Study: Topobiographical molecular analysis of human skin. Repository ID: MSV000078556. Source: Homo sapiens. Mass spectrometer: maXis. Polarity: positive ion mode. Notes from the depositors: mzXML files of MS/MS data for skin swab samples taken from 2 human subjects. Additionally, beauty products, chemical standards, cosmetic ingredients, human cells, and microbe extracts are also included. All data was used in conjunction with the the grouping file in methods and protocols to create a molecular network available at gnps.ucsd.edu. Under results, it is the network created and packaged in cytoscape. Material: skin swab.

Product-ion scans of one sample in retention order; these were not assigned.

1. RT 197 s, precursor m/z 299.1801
strong (>30%): 283.1506 265.1458 247.1338 223.1338 209.0860 207.0993 183.0989 182.0598 177.0698 175.0333

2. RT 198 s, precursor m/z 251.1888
strong (>30%): 249.1439 237.1056 233.1454 229.0818 218.1079 211.0964 211.0600 159.0472 147.1117 137.0624

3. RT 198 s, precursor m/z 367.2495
strong (>30%): 365.1344
medium (5-30%): 365.1943 309.1699 252.1254 251.1236
weak (<5%): 349.2054 291.1570 243.0982 207.0957 195.1004

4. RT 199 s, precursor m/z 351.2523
strong (>30%): 349.2043 349.1567 333.2026 315.1740 289.1493 247.0901 219.0948 208.1069 181.0820 151.0948

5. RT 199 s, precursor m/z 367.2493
strong (>30%): 365.1353
medium (5-30%): 365.1910 309.1671 291.1489 251.1251
weak (<5%): 310.1737 306.1124 306.0880 207.0986 183.1005

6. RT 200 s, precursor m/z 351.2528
strong (>30%): 349.2014 349.1606 295.0685 293.1390 277.1050 271.1712 259.0199 249.1346 235.0927 105.0711

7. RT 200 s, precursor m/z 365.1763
strong (>30%): 363.1790 345.1544 251.1257 243.0978
medium (5-30%): 347.1881 309.1693 216.1216 185.1196 155.1052 122.1084

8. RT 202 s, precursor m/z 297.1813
strong (>30%): 295.1525 279.1378 211.0746
medium (5-30%): 281.1455 225.0911 212.0781 183.1005 147.0803 125.0938 107.0490

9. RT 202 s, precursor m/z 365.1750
strong (>30%): 349.2023 345.1964 322.1085 321.0226 291.1997 253.1372 251.1235 208.9595 185.1139 176.1134

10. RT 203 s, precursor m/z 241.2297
strong (>30%): 239.1252 225.1479 219.0916 209.1532 181.0853 163.0736 143.1096 133.0983 123.1167 105.0325

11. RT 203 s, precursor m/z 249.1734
strong (>30%): 226.1017 205.0862 200.0804 197.0072 189.1252 186.0680 177.0824 176.0809 157.0650 117.0323

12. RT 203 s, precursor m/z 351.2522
strong (>30%): 349.1934 349.1577 333.2060 307.1406 298.2050 293.1345 235.0950 195.0503 181.1006
medium (5-30%): 125.0924

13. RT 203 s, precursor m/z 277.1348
strong (>30%): 275.2018 275.1235 262.1368 149.0640 149.0232 147.0754 137.0962 135.0782 125.0945 108.0903

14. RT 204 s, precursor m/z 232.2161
strong (>30%): 171.1363
medium (5-30%): 230.0453 215.0711 189.0631 176.1291 172.1418 147.1212 117.0887 106.0863 105.0324

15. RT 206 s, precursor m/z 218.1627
strong (>30%): 201.1117 129.0519
medium (5-30%): 202.1135 185.0171 183.1025 178.0791 159.0646 129.9053 111.0440 101.0581

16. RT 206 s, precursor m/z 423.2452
strong (>30%): 223.0940
medium (5-30%): 225.1056 224.0941
weak (<5%): 415.0921 310.1815 243.1251 224.8507 217.1331 216.1389 123.0429

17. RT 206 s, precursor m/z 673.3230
strong (>30%): 343.1000 313.0921 181.0491 151.0392
medium (5-30%): 331.1516 314.0905 182.0523 163.0749 155.0697 153.0517

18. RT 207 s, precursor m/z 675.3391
strong (>30%): 313.0915 151.0391
medium (5-30%): 365.1362 337.1055 327.1575 314.0936 181.0495 152.0430 137.0577 125.0595

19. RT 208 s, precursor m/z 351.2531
strong (>30%): 349.1976 349.1657 292.1217 222.0660 191.0833
medium (5-30%): 252.0660 234.0843 197.1189 159.0823 144.0889

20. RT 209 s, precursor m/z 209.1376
strong (>30%): 149.0593 105.0327
medium (5-30%): 193.1225 151.1141 147.1206 125.0546 121.0663 109.1010 107.0861 99.0453

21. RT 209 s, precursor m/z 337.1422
strong (>30%): 335.1850
medium (5-30%): 337.1472 335.1152 247.0874 222.0987 194.0049 193.1350 187.0728 155.1028 107.0861

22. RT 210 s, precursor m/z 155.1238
strong (>30%): 137.0968 127.1117 113.0592 109.1009 95.0858
medium (5-30%): 138.0973 119.0864 110.1036 96.0889 93.0686

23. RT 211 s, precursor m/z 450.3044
strong (>30%): 417.2107 407.2493 288.1157 249.1526 245.1384 219.1093 211.0657 210.1051 201.0970 147.1165

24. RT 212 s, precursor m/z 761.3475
strong (>30%): 283.1645 181.0485
medium (5-30%): 417.2319 417.1791 401.1569 343.1025 265.1428 218.0844 217.0893 107.0484

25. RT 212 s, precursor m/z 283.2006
strong (>30%): 189.1275 107.0493
medium (5-30%): 147.0807 133.0652 108.0530
weak (<5%): 281.1375 165.1295 135.1187 121.1024 121.0653

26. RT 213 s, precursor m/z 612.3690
strong (>30%): 307.1684 283.1677 107.0489
medium (5-30%): 379.1895 361.1757 308.1722 295.1014 284.1704 133.0517 115.0383

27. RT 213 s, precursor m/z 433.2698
strong (>30%): 349.1812 308.1713 307.1685 107.0496
medium (5-30%): 362.1817 361.1796 187.1117 147.0803 131.0486 121.0644

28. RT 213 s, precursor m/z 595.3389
strong (>30%): 307.1685 107.0483
medium (5-30%): 361.1785 350.1837 349.1822 308.1711 295.1026 283.1673 277.0922 131.0481

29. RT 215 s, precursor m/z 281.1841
strong (>30%): 211.0744 197.0572
medium (5-30%): 239.1086 225.0908 221.1154 213.0896 212.0769 199.0772 183.1013 165.0692

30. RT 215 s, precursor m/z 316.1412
strong (>30%): 149.0590
medium (5-30%): 299.1508 150.0629 107.0502 105.0331
weak (<5%): 297.1525 286.1348 202.0596 106.0362 105.0721
